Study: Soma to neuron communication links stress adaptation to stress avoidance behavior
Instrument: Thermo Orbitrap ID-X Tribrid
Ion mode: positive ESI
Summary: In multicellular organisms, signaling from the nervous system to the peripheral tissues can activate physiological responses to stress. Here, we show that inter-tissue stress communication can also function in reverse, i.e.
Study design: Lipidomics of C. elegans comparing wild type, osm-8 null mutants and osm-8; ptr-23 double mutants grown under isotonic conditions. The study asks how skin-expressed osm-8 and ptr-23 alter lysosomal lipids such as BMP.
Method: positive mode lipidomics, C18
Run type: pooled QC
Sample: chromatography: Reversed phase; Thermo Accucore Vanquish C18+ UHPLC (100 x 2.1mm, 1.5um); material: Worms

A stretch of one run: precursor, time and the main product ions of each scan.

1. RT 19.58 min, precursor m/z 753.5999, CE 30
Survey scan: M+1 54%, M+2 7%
[88.112; 114 | 106.035; 47 | 184.073; 67 | 199.814; 56 | 297.245; 78 | 351.252; 68 | 513.393; 190 | 519.441; 72 | 541.419; 64 | 753.601; 1000]

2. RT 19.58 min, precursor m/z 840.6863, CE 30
[95.085; 1000 | 164.923; 387 | 184.073; 479 | 197.082; 478 | 256.967; 387 | 520.444; 386]

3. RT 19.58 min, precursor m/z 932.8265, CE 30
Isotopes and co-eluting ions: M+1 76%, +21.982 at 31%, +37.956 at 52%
[109.101; 844 | 285.092; 756 | 571.670; 727 | 603.540; 1000]

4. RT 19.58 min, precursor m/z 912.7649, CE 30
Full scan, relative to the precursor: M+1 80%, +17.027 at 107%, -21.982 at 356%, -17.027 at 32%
[184.073; 886 | 575.502; 1000 | 650.591; 397 | 901.578; 420 | 912.765; 548]

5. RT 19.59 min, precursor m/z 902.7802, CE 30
[95.085; 833 | 107.085; 567 | 109.101; 656 | 117.070; 530 | 119.085; 893 | 121.101; 957 | 131.086; 630 | 133.101; 579 | 184.073; 667 | 583.472; 1000]

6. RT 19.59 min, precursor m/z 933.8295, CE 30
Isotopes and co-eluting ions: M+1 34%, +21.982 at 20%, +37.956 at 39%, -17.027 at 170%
[102.367; 1000 | 102.630; 880 | 158.329; 859 | 283.835; 985 | 304.020; 941]

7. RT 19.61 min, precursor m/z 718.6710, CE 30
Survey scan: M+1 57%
[133.086; 197 | 282.280; 1000 | 339.290; 586 | 424.354; 164 | 512.203; 160]

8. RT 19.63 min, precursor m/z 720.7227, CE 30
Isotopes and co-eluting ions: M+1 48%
[88.112; 1000 | 95.170; 82 | 103.602; 71 | 134.761; 72 | 245.668; 79 | 342.714; 83]

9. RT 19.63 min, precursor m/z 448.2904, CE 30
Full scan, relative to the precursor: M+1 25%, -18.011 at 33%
[88.112; 1000 | 102.128; 117 | 108.738; 95 | 120.242; 102 | 124.272; 95 | 153.403; 93 | 154.367; 88 | 185.624; 102]

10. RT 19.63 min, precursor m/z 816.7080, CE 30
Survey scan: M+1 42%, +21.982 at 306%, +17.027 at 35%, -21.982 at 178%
[184.074; 1000 | 528.924; 428 | 586.705; 394]

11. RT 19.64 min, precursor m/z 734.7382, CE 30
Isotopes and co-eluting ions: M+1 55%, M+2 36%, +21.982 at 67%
[102.128; 1000 | 110.594; 310 | 125.356; 341 | 125.782; 310]

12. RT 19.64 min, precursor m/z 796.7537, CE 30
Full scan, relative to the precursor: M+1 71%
[88.112; 1000 | 104.119; 51 | 197.081; 109 | 220.850; 59 | 228.001; 50 | 367.146; 46 | 415.249; 46]

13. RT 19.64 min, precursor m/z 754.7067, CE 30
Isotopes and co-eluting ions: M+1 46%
[88.112; 1000 | 93.014; 543 | 468.430; 533 | 682.599; 466 | 686.466; 547]

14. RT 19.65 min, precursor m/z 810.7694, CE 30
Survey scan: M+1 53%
[102.128; 1000 | 158.034; 154 | 184.073; 278 | 199.048; 175 | 257.134; 159 | 535.482; 221 | 628.572; 192 | 637.811; 226]

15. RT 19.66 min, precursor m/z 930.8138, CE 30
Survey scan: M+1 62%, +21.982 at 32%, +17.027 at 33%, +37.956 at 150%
[104.091; 801 | 109.102; 843 | 150.818; 739 | 159.114; 859 | 184.075; 1000 | 245.837; 970 | 316.984; 852 | 501.908; 923 | 589.517; 944 | 617.538; 957]

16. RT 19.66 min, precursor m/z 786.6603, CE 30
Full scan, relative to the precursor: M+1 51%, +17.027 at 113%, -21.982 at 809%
[148.959; 343 | 184.074; 1000 | 529.433; 442 | 769.738; 343]

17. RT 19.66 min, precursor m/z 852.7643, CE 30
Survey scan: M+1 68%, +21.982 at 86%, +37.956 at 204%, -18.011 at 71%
[95.086; 938 | 109.102; 939 | 210.809; 512 | 258.175; 616 | 481.043; 566 | 531.444; 543 | 561.492; 542 | 563.504; 1000 | 577.519; 710 | 591.541; 583]

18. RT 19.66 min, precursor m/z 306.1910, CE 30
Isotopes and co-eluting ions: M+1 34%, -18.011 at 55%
[65.086; 864 | 84.302; 839 | 91.533; 836 | 92.895; 1000 | 104.770; 873]

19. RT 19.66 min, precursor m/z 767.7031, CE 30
[95.096; 680 | 102.128; 1000 | 120.002; 690 | 144.865; 681 | 204.014; 654 | 288.186; 671 | 541.436; 706]

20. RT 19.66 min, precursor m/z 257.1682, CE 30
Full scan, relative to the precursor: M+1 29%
[59.304; 130 | 73.650; 127 | 84.972; 138 | 257.169; 1000]

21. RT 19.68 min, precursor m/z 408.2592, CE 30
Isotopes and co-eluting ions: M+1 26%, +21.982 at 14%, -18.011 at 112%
[51.284; 622 | 65.888; 755 | 83.353; 739 | 83.374; 681 | 89.060; 710 | 102.155; 732 | 195.122; 1000]

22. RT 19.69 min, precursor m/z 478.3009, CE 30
[67.279; 12 | 67.687; 12 | 78.636; 10 | 88.112; 1000 | 157.088; 12 | 218.405; 11 | 293.629; 11]

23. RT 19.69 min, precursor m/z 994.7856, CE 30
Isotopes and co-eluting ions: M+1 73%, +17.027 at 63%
[125.460; 316 | 183.776; 350 | 308.294; 1000 | 587.173; 346]

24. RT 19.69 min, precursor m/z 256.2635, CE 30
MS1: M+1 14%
[53.360; 86 | 53.697; 97 | 151.224; 86 | 194.010; 183 | 256.263; 1000]

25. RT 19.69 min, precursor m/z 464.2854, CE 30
[74.096; 1000 | 88.112; 479 | 99.044; 111 | 102.128; 134]

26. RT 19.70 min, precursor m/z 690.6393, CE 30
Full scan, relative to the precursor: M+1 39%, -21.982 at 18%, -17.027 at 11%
[88.112; 534 | 163.085; 439 | 184.075; 551 | 226.793; 483 | 250.252; 1000 | 264.268; 892 | 374.119; 486]

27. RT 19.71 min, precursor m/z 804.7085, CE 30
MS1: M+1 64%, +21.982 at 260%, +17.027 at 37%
[100.206; 561 | 184.075; 1000 | 215.921; 623 | 314.775; 570]

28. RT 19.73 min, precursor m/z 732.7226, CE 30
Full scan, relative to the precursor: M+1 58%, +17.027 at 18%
[88.112; 440 | 89.060; 890 | 133.086; 1000 | 136.897; 359 | 173.995; 428 | 240.112; 383 | 402.727; 403 | 432.280; 430 | 461.282; 394]

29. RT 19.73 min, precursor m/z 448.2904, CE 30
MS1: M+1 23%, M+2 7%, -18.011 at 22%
[88.112; 1000 | 102.128; 162 | 210.152; 79 | 392.863; 89]

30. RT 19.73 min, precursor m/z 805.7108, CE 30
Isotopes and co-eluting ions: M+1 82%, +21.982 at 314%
[88.112; 753 | 184.073; 1000 | 216.112; 517 | 476.664; 531 | 658.167; 518 | 684.672; 727]

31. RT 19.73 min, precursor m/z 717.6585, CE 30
[81.070; 534 | 83.086; 677 | 89.060; 412 | 95.086; 746 | 97.101; 1000 | 111.117; 593 | 135.117; 447 | 228.091; 349 | 717.664; 606]

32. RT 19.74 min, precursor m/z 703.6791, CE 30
[89.060; 1000 | 108.039; 583 | 133.086; 881 | 134.075; 625 | 137.164; 561 | 546.279; 581]

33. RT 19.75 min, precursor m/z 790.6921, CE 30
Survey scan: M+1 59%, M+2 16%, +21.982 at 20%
[89.060; 567 | 109.101; 339 | 121.101; 340 | 133.086; 929 | 135.117; 316 | 184.073; 1000 | 532.447; 458 | 607.035; 350 | 626.292; 338]

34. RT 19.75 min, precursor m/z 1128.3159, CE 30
[149.045; 625 | 221.084; 777 | 225.043; 572 | 239.095; 556 | 281.051; 475 | 299.062; 739 | 341.018; 437 | 355.070; 1000 | 356.070; 403 | 359.028; 646]

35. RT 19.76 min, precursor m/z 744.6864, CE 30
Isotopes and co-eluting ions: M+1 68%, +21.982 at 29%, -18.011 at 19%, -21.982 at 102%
[109.000; 901 | 184.073; 1000 | 386.094; 800]

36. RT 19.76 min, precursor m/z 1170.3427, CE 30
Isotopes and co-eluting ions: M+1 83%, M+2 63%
[234.560; 731 | 322.770; 813 | 514.173; 848 | 873.794; 1000]

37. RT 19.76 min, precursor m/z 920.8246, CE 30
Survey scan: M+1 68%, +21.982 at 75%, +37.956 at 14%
[148.020; 522 | 495.482; 557 | 602.519; 1000]

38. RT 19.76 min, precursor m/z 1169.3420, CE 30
[133.251; 841 | 240.792; 1000 | 474.178; 900]

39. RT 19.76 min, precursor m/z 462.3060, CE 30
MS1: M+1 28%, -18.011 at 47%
[54.800; 126 | 88.112; 1000 | 102.128; 543 | 106.340; 93 | 155.512; 104 | 171.572; 92 | 206.975; 108 | 361.450; 121]

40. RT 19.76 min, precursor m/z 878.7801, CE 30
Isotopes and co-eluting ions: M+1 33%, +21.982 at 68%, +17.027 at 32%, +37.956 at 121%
[95.085; 770 | 109.101; 1000 | 121.101; 457 | 133.101; 474 | 549.049; 363 | 563.511; 424 | 575.500; 421 | 589.519; 574 | 590.285; 463 | 619.515; 491]

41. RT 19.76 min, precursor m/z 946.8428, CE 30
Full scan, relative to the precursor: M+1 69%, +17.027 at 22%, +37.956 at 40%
[121.101; 1000 | 277.149; 954 | 592.507; 982]

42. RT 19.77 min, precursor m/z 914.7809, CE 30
[105.070; 818 | 107.085; 739 | 117.070; 726 | 121.101; 731 | 131.086; 620 | 159.117; 601 | 171.118; 527 | 184.074; 1000 | 325.274; 848 | 609.490; 655]

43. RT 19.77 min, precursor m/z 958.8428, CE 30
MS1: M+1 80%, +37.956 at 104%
[244.177; 456 | 290.132; 464 | 551.504; 1000]

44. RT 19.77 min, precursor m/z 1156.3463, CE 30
[184.073; 893 | 248.872; 908 | 745.900; 858 | 771.006; 1000]

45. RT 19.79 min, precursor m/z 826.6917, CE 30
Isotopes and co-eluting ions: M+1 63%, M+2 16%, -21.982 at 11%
[90.043; 504 | 95.085; 860 | 99.855; 513 | 105.070; 551 | 121.102; 662 | 184.073; 1000 | 304.025; 508 | 616.690; 599]

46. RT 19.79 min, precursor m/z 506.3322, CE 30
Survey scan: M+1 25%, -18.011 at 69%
[88.112; 1000 | 102.128; 285 | 463.851; 93]

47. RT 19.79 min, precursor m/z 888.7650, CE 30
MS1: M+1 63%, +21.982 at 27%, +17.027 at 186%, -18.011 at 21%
[105.078; 450 | 142.045; 466 | 184.074; 1000 | 314.705; 481 | 356.007; 453 | 554.029; 461 | 575.506; 690 | 603.515; 954 | 617.570; 532 | 764.522; 523]

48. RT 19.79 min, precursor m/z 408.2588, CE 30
[88.112; 1000 | 102.128; 398 | 195.123; 322 | 294.052; 325]

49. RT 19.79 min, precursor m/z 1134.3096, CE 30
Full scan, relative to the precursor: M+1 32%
[149.046; 761 | 168.908; 919 | 221.083; 1000 | 857.742; 805]

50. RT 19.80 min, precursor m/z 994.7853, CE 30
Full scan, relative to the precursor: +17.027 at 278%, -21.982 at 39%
[207.932; 378 | 255.126; 311 | 310.310; 1000 | 587.543; 350]

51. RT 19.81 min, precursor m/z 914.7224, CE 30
[184.073; 1000 | 277.218; 172 | 571.282; 94 | 615.498; 255]

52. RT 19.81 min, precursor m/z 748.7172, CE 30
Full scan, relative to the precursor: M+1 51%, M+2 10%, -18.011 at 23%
[88.112; 1000 | 102.128; 99 | 120.391; 58 | 171.230; 57 | 414.071; 62]

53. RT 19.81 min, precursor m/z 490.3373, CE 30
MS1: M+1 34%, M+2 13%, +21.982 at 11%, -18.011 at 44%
[74.882; 102 | 88.112; 1000 | 102.128; 249 | 336.200; 102]

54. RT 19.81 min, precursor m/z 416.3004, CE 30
[88.112; 1000 | 102.127; 302 | 119.086; 208 | 128.159; 117]

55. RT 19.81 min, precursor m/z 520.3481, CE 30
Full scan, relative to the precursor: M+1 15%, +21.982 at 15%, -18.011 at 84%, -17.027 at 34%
[55.971; 109 | 61.787; 131 | 88.112; 1000 | 102.127; 438 | 346.449; 120]

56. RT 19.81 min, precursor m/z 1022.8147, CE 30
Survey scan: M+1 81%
[107.085; 99 | 181.796; 107 | 210.215; 105 | 310.311; 401 | 417.298; 114 | 438.148; 103 | 615.534; 1000 | 616.535; 122 | 899.197; 124]

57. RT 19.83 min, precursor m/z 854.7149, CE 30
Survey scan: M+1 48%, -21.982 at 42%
[95.085; 1000 | 119.085; 557 | 135.117; 540 | 155.116; 569 | 262.768; 521 | 316.103; 542 | 317.693; 551 | 417.460; 517 | 534.470; 634 | 561.469; 689]

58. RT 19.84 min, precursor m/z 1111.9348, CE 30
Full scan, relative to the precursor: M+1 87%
[174.972; 328 | 310.312; 515 | 603.537; 1000 | 928.975; 454]

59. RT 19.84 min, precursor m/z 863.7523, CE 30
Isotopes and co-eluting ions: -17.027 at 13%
[93.070; 521 | 95.086; 1000 | 109.101; 510 | 119.086; 492 | 121.101; 633 | 131.086; 499 | 184.074; 422 | 545.456; 807 | 576.512; 696 | 577.489; 424]

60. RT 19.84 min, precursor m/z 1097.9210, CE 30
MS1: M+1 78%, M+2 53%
[208.037; 227 | 349.803; 208 | 530.885; 194 | 603.534; 1000]

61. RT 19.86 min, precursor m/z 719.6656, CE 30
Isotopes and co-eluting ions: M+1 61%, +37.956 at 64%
[88.112; 1000 | 93.183; 774 | 97.860; 863 | 228.104; 883]

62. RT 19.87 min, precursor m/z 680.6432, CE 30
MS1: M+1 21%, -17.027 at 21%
[83.869; 474 | 88.112; 1000 | 448.475; 424 | 495.267; 862 | 543.438; 459 | 551.326; 423]

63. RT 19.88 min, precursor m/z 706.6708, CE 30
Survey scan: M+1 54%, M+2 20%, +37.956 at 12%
[85.544; 629 | 88.112; 1000 | 139.780; 750 | 280.857; 643]

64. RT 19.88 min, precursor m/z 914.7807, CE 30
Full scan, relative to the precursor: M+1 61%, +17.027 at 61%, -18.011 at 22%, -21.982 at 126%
[109.100; 126 | 175.047; 140 | 184.073; 1000 | 191.998; 140 | 277.861; 121 | 318.817; 130 | 338.275; 118 | 384.655; 130 | 575.503; 155 | 577.520; 398]

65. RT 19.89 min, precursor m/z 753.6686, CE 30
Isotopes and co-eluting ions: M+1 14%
[88.112; 674 | 97.101; 546 | 121.101; 384 | 136.119; 345 | 188.968; 424 | 467.400; 1000 | 468.402; 556 | 495.431; 581]

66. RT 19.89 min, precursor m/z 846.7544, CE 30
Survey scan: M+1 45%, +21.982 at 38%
[102.128; 752 | 184.073; 649 | 242.892; 609 | 430.398; 588 | 705.671; 1000]

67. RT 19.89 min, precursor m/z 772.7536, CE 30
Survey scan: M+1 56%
[88.112; 1000 | 184.074; 666 | 205.195; 220 | 243.092; 231 | 323.881; 287 | 647.745; 244]

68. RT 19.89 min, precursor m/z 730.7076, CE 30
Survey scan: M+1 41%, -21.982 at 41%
[88.112; 1000 | 166.139; 619 | 173.804; 733 | 295.944; 694 | 339.291; 831 | 473.942; 581 | 576.110; 719]

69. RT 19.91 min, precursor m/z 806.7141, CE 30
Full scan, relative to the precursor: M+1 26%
[104.151; 428 | 109.706; 421 | 111.828; 467 | 114.297; 388 | 184.074; 1000 | 364.612; 477 | 437.441; 419 | 476.893; 452]

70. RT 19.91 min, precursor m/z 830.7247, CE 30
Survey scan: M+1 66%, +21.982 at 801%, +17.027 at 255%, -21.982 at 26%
[151.031; 522 | 171.007; 505 | 184.074; 1000 | 201.809; 565 | 213.056; 486 | 237.974; 412 | 753.097; 482]

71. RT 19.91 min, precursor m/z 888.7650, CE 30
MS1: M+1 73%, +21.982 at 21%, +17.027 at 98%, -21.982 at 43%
[95.085; 306 | 96.082; 233 | 184.074; 334 | 286.038; 239 | 575.508; 511 | 576.858; 259 | 603.499; 1000 | 626.367; 245]

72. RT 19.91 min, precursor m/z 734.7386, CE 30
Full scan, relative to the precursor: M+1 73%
[82.808; 50 | 88.112; 1000]

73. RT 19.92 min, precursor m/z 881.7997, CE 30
[95.086; 1000 | 123.117; 422 | 179.232; 368 | 563.510; 443 | 564.505; 657]

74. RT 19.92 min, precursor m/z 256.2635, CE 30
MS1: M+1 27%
[84.071; 91 | 113.049; 97 | 194.008; 91 | 256.264; 1000]

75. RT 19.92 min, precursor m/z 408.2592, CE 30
[82.036; 543 | 88.112; 1000 | 89.059; 744 | 168.957; 477 | 195.121; 584 | 303.147; 598]

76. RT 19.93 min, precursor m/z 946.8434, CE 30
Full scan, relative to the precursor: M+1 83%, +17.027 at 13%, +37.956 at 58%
[102.128; 990 | 571.030; 833 | 574.235; 1000]

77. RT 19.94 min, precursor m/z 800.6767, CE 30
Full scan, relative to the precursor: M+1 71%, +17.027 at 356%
[88.112; 407 | 102.128; 227 | 184.074; 1000 | 308.043; 242 | 508.762; 267 | 535.472; 666]

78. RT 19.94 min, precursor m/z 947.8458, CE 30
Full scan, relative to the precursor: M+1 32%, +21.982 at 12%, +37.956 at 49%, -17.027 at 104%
[129.115; 761 | 134.906; 774 | 298.861; 897 | 541.836; 755 | 667.477; 991 | 722.466; 1000]

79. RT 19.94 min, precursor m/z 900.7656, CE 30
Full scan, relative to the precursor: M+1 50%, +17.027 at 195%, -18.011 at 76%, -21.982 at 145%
[95.085; 1000 | 133.027; 519 | 135.116; 516 | 184.074; 896 | 561.884; 613]

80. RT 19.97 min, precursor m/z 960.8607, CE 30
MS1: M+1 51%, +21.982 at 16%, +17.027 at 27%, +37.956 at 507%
[102.127; 1000 | 165.009; 574 | 211.187; 523 | 424.291; 562]

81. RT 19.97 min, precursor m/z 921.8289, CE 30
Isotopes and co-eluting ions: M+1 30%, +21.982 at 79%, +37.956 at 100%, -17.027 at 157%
[124.659; 960 | 276.846; 1000]

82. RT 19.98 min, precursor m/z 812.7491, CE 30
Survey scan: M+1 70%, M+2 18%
[88.112; 1000 | 160.109; 48 | 197.080; 52 | 227.224; 46 | 291.720; 48 | 747.357; 48 | 758.581; 45]

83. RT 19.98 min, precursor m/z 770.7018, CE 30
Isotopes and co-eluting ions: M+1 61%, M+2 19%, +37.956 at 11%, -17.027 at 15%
[122.910; 931 | 128.891; 922 | 502.396; 943 | 590.531; 958 | 636.417; 947 | 696.948; 931 | 712.311; 1000]

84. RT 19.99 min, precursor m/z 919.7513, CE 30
[97.100; 546 | 109.101; 644 | 587.507; 905 | 588.504; 574 | 602.532; 570 | 603.533; 931 | 604.537; 799 | 615.537; 590 | 616.541; 796 | 919.747; 1000]

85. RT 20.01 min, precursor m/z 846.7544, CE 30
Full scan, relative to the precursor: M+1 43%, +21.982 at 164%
[184.072; 1000 | 523.134; 724 | 571.918; 738 | 699.182; 798]

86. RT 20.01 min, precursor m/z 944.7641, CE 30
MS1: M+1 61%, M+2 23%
[173.515; 846 | 351.762; 1000 | 399.569; 963]

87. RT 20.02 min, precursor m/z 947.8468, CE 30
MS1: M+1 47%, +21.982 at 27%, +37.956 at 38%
[102.128; 1000 | 189.090; 690 | 292.683; 706 | 313.921; 694 | 447.965; 819 | 648.679; 715]

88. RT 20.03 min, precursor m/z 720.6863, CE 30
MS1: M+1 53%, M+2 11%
[88.112; 1000 | 97.101; 588 | 115.909; 635 | 263.236; 656 | 337.184; 535 | 640.663; 507]

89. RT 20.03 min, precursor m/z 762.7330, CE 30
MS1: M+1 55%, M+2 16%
[88.112; 1000 | 89.115; 18]

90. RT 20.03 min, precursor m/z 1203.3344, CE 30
[149.045; 933 | 221.084; 1000 | 225.043; 743 | 239.095; 697 | 281.051; 656 | 299.062; 970 | 341.018; 486 | 355.070; 883 | 356.071; 382 | 359.029; 626]

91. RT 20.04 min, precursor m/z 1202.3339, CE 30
[149.045; 689 | 221.084; 926 | 225.043; 677 | 239.095; 629 | 281.051; 600 | 299.061; 931 | 341.018; 498 | 355.070; 1000 | 359.028; 810 | 429.089; 377]

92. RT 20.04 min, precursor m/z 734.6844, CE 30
[88.112; 1000 | 102.721; 22 | 108.226; 23 | 277.933; 23]

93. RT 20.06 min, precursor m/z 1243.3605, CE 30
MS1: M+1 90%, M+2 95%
[162.330; 888 | 311.757; 882 | 403.022; 869 | 610.315; 1000]

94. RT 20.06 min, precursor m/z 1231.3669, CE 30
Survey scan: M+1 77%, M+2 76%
[577.638; 1000 | 839.794; 988]

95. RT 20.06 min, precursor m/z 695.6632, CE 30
[88.112; 791 | 88.955; 491 | 97.101; 1000 | 102.128; 717 | 165.088; 537 | 277.168; 589]

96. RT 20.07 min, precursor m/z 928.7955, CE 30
[105.070; 554 | 107.086; 594 | 109.101; 675 | 117.070; 843 | 121.101; 881 | 131.085; 1000 | 184.074; 587 | 201.164; 818 | 325.273; 728 | 609.487; 750]

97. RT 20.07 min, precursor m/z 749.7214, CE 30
[88.112; 1000 | 102.127; 231 | 107.189; 43 | 437.366; 65]

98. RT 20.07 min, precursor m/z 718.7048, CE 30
[83.086; 458 | 88.112; 856 | 95.085; 633 | 97.101; 1000 | 102.128; 401 | 111.117; 755 | 270.210; 364 | 289.254; 472 | 307.264; 620]

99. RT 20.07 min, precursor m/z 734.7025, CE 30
[88.112; 1000 | 105.738; 78 | 124.582; 72 | 363.793; 73 | 567.725; 78]

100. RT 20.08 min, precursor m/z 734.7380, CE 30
[88.112; 1000 | 131.902; 86 | 500.661; 94 | 674.372; 108]
